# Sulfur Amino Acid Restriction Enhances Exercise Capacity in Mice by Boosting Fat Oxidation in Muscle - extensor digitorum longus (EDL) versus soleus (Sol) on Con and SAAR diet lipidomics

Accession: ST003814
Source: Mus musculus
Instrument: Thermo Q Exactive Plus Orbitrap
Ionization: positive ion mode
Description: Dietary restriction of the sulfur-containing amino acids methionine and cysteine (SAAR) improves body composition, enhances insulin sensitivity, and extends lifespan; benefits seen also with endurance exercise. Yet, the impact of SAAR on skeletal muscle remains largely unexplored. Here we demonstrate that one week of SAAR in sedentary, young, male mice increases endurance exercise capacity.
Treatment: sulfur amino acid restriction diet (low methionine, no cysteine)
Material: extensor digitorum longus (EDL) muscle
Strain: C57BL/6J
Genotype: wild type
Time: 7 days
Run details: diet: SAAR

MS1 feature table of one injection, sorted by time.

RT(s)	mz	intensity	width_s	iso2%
528	333.300	7.3e5	23	-
528	393.373	7.1e5	10	-
528	293.208	5.6e5	11	-
528	355.282	4.7e5	21	-
528	375.362	3.6e5	10	-
528	285.162	3.5e5	8	-
528	433.366	2.7e5	10	-
529	352.321	1.9e6	20	-
529	334.238	1.3e6	10	-
529	388.106	4.8e5	10	-
529	385.379	3.6e5	18	-
529	384.384	2.4e5	14	-
529	432.405	2.4e5	23	-
530	438.379	2.2e6	13	-
530	628.500	6.3e5	16	-
530	631.470	6.1e5	7	-
530	350.199	4.9e5	10	-
530	293.175	4.5e5	13	-
530	407.352	4.4e5	41	-
530	526.447	4.0e5	69	-
530	886.545	3.8e5	66	-
530	601.440	3.4e5	8	-
530	377.232	3.1e5	11	-
530	285.243	3.0e5	30	-
530	542.442	2.8e5	121	-
530	686.439	2.6e5	16	-
530	276.172	2.4e5	10	-
530	343.203	2.4e5	8	-
530	451.426	2.4e5	10	-
532	322.168	5.8e5	8	-
532	579.427	3.5e5	11	-
532	443.334	3.2e5	11	-
532	582.510	3.1e5	101	-
533	409.368	8.9e5	28	-
533	391.357	3.7e5	23	-
533	579.370	3.6e5	8	-
535	337.253	5.6e5	14	-
536	337.191	5.8e5	8	-
536	333.279	4.5e5	68	-
538	464.314	4.3e5	20	-
538	878.540	3.1e5	51	-
538	608.393	2.9e5	18	-
538	557.414	2.4e5	9	-
539	323.294	1.8e6	11	-
539	394.353	9.8e5	14	-
539	584.474	8.9e5	14	-
539	337.310	4.4e5	33	-
539	311.201	4.0e5	10	-
539	251.179	3.5e5	14	-
539	265.195	3.4e5	11	-
539	399.308	2.9e5	13	-
540	251.047	6.6e5	10	-
540	524.467	5.9e5	23	-
540	259.169	5.3e5	13	-
540	338.269	4.8e5	10	-
540	822.550	3.8e5	24	-
542	704.437	2.1e6	10	10
542	442.389	1.5e6	14	-
542	690.458	9.7e5	11	-
542	709.392	5.0e5	10	-
542	494.457	4.3e5	26	-
542	298.274	3.7e5	10	-
542	343.224	3.6e5	13	-
542	750.442	3.2e5	9	-
542	438.394	2.8e5	18	-
542	695.413	2.6e5	11	-
543	421.368	1.3e6	24	-
543	540.448	1.1e6	16	-
543	297.279	5.8e5	49	-
543	355.263	5.5e5	68	-
543	508.473	5.0e5	31	-
543	315.232	5.0e5	25	-
543	512.431	4.9e5	112	-
543	568.494	2.8e5	94	-
545	277.214	9.9e5	8	-
545	357.279	7.9e5	23	-
545	255.232	4.1e5	17	-
545	822.501	3.0e5	11	-
547	376.321	4.8e5	20	-
547	418.332	4.4e5	11	-
547	341.209	3.7e5	10	-
549	325.214	1.2e6	13	-
549	402.337	7.6e5	14	-
549	333.315	5.1e5	16	-
549	337.346	3.2e5	11	-
549	348.290	3.1e5	16	-
549	324.232	3.0e5	9	-
549	424.415	2.8e5	10	-
549	813.573	2.6e5	11	-
549	964.715	2.5e5	10	-
550	263.237	2.0e6	30	-
550	566.346	5.7e5	20	-
550	804.490	4.5e5	11	-
550	450.431	4.1e5	10	-
550	390.337	3.1e5	30	-
550	784.578	3.1e5	18	-
550	297.243	2.5e5	30	-
552	496.421	1.5e6	14	-
552	420.332	1.1e6	10	-
552	425.287	3.9e5	11	-
552	422.371	3.5e5	24	-
552	791.561	3.0e5	10	-
552	502.410	2.5e5	11	-
552	282.279	2.5e5	10	-
553	413.209	2.7e5	10	-
555	482.325	1.8e6	18	-
555	315.174	1.1e6	10	-
555	389.269	4.4e5	10	-
555	769.547	4.0e5	11	-
555	280.264	3.1e5	14	-
555	920.689	2.9e5	10	-
555	337.156	2.7e5	7	-
555	506.384	2.6e5	14	-
556	452.446	1.9e6	10	-
556	259.242	1.3e6	13	-
556	269.247	1.2e6	10	-
556	398.399	1.0e6	10	-
556	426.430	8.6e5	8	-
556	363.207	6.2e5	10	-
556	740.553	4.8e5	21	-
556	403.284	4.0e5	13	-
556	253.159	2.9e5	9	-
556	345.206	2.5e5	8	-
556	790.510	2.4e5	10	-
557	370.368	1.3e6	8	-
557	697.646	7.9e5	10	-
557	253.195	5.9e5	23	-
557	379.284	4.2e5	11	-
557	321.183	3.5e5	10	-
557	311.201	3.2e5	8	-
557	626.484	3.1e5	10	-
557	440.446	2.9e5	8	-
557	712.455	2.8e5	10	-
559	300.290	1.0e6	10	-
559	295.263	9.3e5	34	-
559	365.341	6.9e5	16	-
559	747.534	4.8e5	10	-
559	483.328	4.5e5	20	-
559	876.662	4.1e5	10	-
559	277.253	3.5e5	67	-
559	428.410	3.1e5	10	-
559	304.263	3.0e5	8	-
560	452.395	1.6e6	14	-
560	405.334	1.4e6	13	-
560	482.457	7.1e5	14	-
560	468.441	6.2e5	25	-
560	347.295	4.4e5	109	-
560	347.331	3.9e5	10	-
560	425.399	3.6e5	11	-
560	457.350	2.4e5	15	-
562	725.521	5.7e5	10	-
562	816.720	5.2e5	13	-
562	490.374	3.0e5	13	-
563	496.473	2.0e6	14	-
563	510.489	1.7e6	14	-
563	440.410	1.4e6	14	-
563	524.504	6.4e5	15	-
563	696.526	6.0e5	21	-
563	417.285	4.6e5	11	-
563	257.190	3.7e5	14	-
563	582.458	3.4e5	8	-
563	516.390	2.8e5	11	-
563	439.267	2.6e5	11	-
564	341.305	1.2e6	11	-
564	522.489	1.0e6	14	-
564	253.253	9.9e5	10	-
564	703.509	5.9e5	11	-
564	277.214	5.8e5	8	-
564	832.636	4.1e5	11	-
564	405.373	3.7e5	15	-
564	725.425	3.4e5	11	-
564	538.365	2.8e5	10	-
564	552.380	2.5e5	16	-
566	720.469	1.9e6	10	12
566	465.275	9.4e5	10	-
566	435.384	3.1e5	18	-
566	518.370	2.6e5	10	-
566	471.275	2.5e5	8	-
566	351.362	2.4e5	10	-
567	283.206	2.1e6	11	-
567	445.365	5.0e5	15	-
567	552.499	5.0e5	20	-
567	437.399	3.0e5	29	-
567	493.426	2.9e5	20	-
567	488.270	2.8e5	8	-
567	495.441	2.7e5	15	-
567	310.282	2.5e5	38	-
567	594.546	2.5e5	20	-
569	637.306	1.3e6	8	-
569	654.333	1.2e6	8	-
569	347.258	9.3e5	11	-
569	595.377	8.4e5	7	-
569	307.203	7.5e5	11	-
569	681.495	6.6e5	10	-
569	652.500	6.3e5	31	-
569	852.539	6.0e5	27	-
569	386.305	5.3e5	10	-
569	788.610	5.2e5	10	-
569	331.165	4.5e5	11	-
569	542.479	2.8e5	66	-
569	736.411	2.8e5	8	-
570	679.419	1.5e6	8	-
570	739.596	1.4e6	17	12
570	408.368	9.7e5	13	-
570	315.253	8.5e5	8	-
570	475.376	5.8e5	11	-
570	269.190	4.5e5	29	-
570	325.157	4.0e5	10	-
570	337.235	3.9e5	8	-
570	423.214	3.5e5	36	-
570	756.542	3.5e5	8	-
570	621.392	2.7e5	6	-
571	267.211	1.9e6	13	-
571	892.532	9.8e5	10	16
571	376.319	6.5e5	8	-
571	354.337	5.9e5	17	-
571	413.324	5.8e5	11	-
571	645.390	5.5e5	8	-
571	336.326	5.2e5	15	-
571	391.342	5.2e5	14	-
571	538.388	4.2e5	20	-
571	806.506	4.2e5	15	-
571	483.272	3.9e5	29	-
571	868.533	3.5e5	13	-
571	278.245	3.5e5	8	-
571	349.271	3.4e5	18	-
571	538.433	2.6e5	10	-
571	659.288	2.4e5	7	-
573	326.305	6.3e5	11	-
573	659.482	5.7e5	13	-
573	345.180	4.7e5	13	-
573	295.206	3.1e5	10	-
573	533.418	2.5e5	17	-
574	419.350	6.4e5	11	-
574	367.357	5.0e5	11	-
574	554.464	2.4e5	10	-
576	317.248	1.4e6	11	-
576	608.474	7.0e5	18	-
576	580.531	6.6e5	24	-
576	846.550	6.4e5	35	-
576	404.352	5.7e5	21	-
576	700.443	5.1e5	8	-
576	744.584	4.8e5	10	-
576	451.303	4.6e5	18	-
576	293.284	4.3e5	29	-
576	446.348	4.1e5	22	-
576	378.337	3.4e5	11	-
576	554.515	3.1e5	40	-
576	299.237	2.4e5	24	-
577	498.452	1.0e6	20	-
577	481.426	8.8e5	15	-
577	503.408	7.5e5	18	-
577	637.469	6.6e5	10	-
577	429.321	5.9e5	20	-
577	372.347	5.5e5	11	-
577	335.295	4.7e5	34	-
577	828.503	3.9e5	32	-
577	888.524	3.0e5	66	-
578	291.268	1.4e6	28	-
578	458.384	1.0e6	24	-
578	309.219	4.1e5	21	-
580	456.405	1.0e6	18	-
580	615.456	5.8e5	11	-
580	369.336	5.4e5	13	-
580	475.413	4.9e5	11	-
580	297.222	4.7e5	13	-
580	494.406	2.9e5	10	-
581	337.214	2.0e6	11	-
581	269.226	1.3e6	18	-
581	323.198	9.5e5	28	-
581	318.243	7.8e5	18	-
581	435.420	7.2e5	10	-
581	281.190	6.5e5	10	-
581	700.558	5.4e5	10	-
581	673.421	5.4e5	8	-
581	315.232	5.3e5	13	-
581	540.463	4.4e5	46	-
581	466.250	4.3e5	8	-
581	359.196	4.2e5	18	-
581	332.259	3.2e5	13	-
581	365.105	2.9e5	237	-
581	514.447	2.5e5	112	-
583	369.298	9.7e5	10	-
583	347.316	8.2e5	10	-
583	270.279	4.8e5	13	-
583	364.342	4.3e5	11	-
583	687.604	3.5e5	14	-
583	510.437	3.3e5	10	-
583	505.424	2.9e5	14	-
583	449.399	2.4e5	70	-
584	313.274	2.1e6	14	-
584	353.266	1.4e6	11	-
584	281.248	1.3e6	11	-
584	331.284	8.1e5	10	-
584	593.443	6.4e5	8	-
584	564.448	4.8e5	24	-
584	790.511	3.2e5	11	-
584	299.258	3.1e5	11	-
585	251.047	5.8e5	17	-
587	466.330	5.6e5	20	-
587	482.421	4.2e5	20	-
587	391.203	3.6e5	11	-
587	335.256	2.6e5	29	-
588	468.441	6.7e5	31	-
588	451.415	5.0e5	31	-
588	555.243	5.0e5	10	-
588	571.430	4.8e5	10	-
588	656.532	4.7e5	11	-
588	304.261	4.6e5	11	-
588	679.635	3.2e5	13	-
590	291.195	8.2e5	11	-
590	295.300	5.1e5	15	-
591	699.604	1.6e6	13	-
591	721.586	5.4e5	10	-
591	798.709	3.2e5	13	-
591	295.203	2.6e5	13	-
591	473.397	2.3e5	14	-
592	368.425	8.1e5	14	-
592	466.411	3.5e5	11	-
594	325.271	6.0e5	10	-
594	549.416	4.0e5	13	-
594	520.421	3.5e5	22	-
595	251.237	4.2e5	13	-
595	303.289	4.1e5	10	-
595	550.520	4.1e5	32	-
595	566.515	3.8e5	49	-
595	790.560	3.1e5	26	-
597	381.372	1.5e6	13	-
597	806.554	6.5e5	20	-
597	612.505	5.6e5	10	-
597	347.196	5.3e5	21	-
597	536.504	3.3e5	11	-
597	480.441	3.2e5	17	-
598	257.226	1.3e6	21	-
598	484.436	9.7e5	15	-
598	357.300	2.6e5	18	-
599	739.704	2.2e6	8	11
599	365.341	1.6e6	10	-
599	726.708	8.9e5	10	-
599	840.776	4.0e5	10	-
599	742.568	3.9e5	8	-
599	826.761	3.8e5	10	-
599	527.403	3.5e5	10	-
599	460.415	2.7e5	22	-
599	379.282	2.6e5	17	-
599	814.761	2.4e5	10	-
601	798.766	1.2e6	8	-
601	777.719	1.2e6	14	-
601	283.205	8.0e5	14	-
601	349.310	7.0e5	87	-
601	763.704	6.1e5	8	-
601	770.735	5.5e5	8	-
601	854.554	5.3e5	29	-
601	663.640	4.6e5	11	-
601	645.629	3.9e5	10	-
601	284.295	3.3e5	10	-
601	410.399	2.4e5	12	-
601	740.724	2.4e5	8	-
602	625.588	9.2e5	11	-
602	552.403	6.9e5	19	-
602	791.733	4.5e5	17	-
602	505.389	4.3e5	10	-
602	422.384	3.4e5	10	-
602	647.570	3.3e5	10	-
602	486.452	3.0e5	15	-
602	762.698	2.4e5	14	-
603	790.703	2.1e6	14	13
603	760.675	1.9e6	17	-
603	797.688	1.6e6	14	13
603	319.263	1.3e6	11	-
603	568.478	5.5e5	11	-
603	834.730	4.1e5	13	-
605	783.672	1.9e6	15	14
605	718.645	1.4e6	11	12
605	406.310	9.4e5	15	-
605	732.661	6.2e5	15	-
605	698.543	4.6e5	11	-
605	701.026	4.4e5	11	-
605	861.748	4.3e5	17	-
605	811.703	4.3e5	11	-
605	610.489	3.9e5	13	-
605	297.221	3.7e5	11	-
605	992.746	3.1e5	12	-
605	379.393	3.1e5	12	-
605	479.400	3.1e5	15	-
605	273.257	3.0e5	29	-
605	339.268	2.8e5	67	-
605	493.415	2.5e5	17	-
606	739.575	1.1e6	14	-
606	345.279	3.4e5	128	-
606	424.238	2.9e5	7	-
606	816.718	2.4e5	32	-
608	384.326	1.3e6	13	-
608	760.692	1.2e6	17	-
608	846.729	9.1e5	18	-
608	761.678	5.4e5	17	-
608	702.208	4.0e5	14	-
608	435.383	3.1e5	17	-
608	874.761	2.8e5	18	-
609	310.155	1.4e6	10	-
